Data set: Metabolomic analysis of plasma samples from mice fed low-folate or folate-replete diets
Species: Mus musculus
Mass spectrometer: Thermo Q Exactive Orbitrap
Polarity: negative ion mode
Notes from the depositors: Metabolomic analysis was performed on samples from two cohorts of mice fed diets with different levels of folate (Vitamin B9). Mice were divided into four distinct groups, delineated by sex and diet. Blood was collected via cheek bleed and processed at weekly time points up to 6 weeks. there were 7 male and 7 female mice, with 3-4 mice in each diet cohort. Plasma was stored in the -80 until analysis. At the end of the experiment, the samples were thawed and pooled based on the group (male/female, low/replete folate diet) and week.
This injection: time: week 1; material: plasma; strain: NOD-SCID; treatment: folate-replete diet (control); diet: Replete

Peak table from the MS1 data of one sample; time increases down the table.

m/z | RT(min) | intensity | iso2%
167.014 | 8.00 | 7.0e4 | -
278.071 | 8.00 | 5.7e4 | -
966.130 | 8.00 | 4.8e4 | -
283.069 | 8.00 | 4.4e4 | -
437.989 | 8.02 | 6.5e4 | -
217.072 | 8.02 | 4.0e4 | -
360.012 | 8.04 | 4.7e5 | -
215.093 | 8.04 | 7.6e4 | -
187.062 | 8.04 | 6.2e4 | -
390.145 | 8.04 | 5.4e4 | -
115.020 | 8.04 | 5.3e4 | -
224.057 | 8.04 | 4.9e4 | -
125.025 | 8.04 | 4.8e4 | -
379.070 | 8.06 | 2.5e5 | -
438.985 | 8.06 | 2.2e5 | -
313.069 | 8.06 | 1.4e5 | -
277.075 | 8.06 | 1.0e5 | -
349.163 | 8.06 | 7.4e4 | -
225.088 | 8.06 | 5.6e4 | -
132.067 | 8.06 | 5.3e4 | -
299.069 | 8.06 | 5.2e4 | -
154.063 | 8.06 | 4.7e4 | -
422.179 | 8.06 | 4.7e4 | -
427.073 | 8.06 | 4.6e4 | -
869.517 | 8.06 | 3.8e4 | -
282.034 | 8.08 | 5.1e5 | -
71.014 | 8.08 | 3.8e5 | -
85.030 | 8.08 | 2.8e5 | -
445.083 | 8.08 | 1.8e5 | -
242.052 | 8.08 | 1.5e5 | -
148.991 | 8.08 | 1.2e5 | -
187.042 | 8.08 | 1.1e5 | -
206.031 | 8.08 | 7.0e4 | -
794.230 | 8.08 | 6.1e4 | -
225.056 | 8.08 | 5.2e4 | -
159.067 | 8.08 | 5.2e4 | -
265.020 | 8.08 | 5.1e4 | -
353.073 | 8.08 | 5.0e4 | -
174.041 | 8.08 | 4.7e4 | -
359.120 | 8.08 | 4.6e4 | -
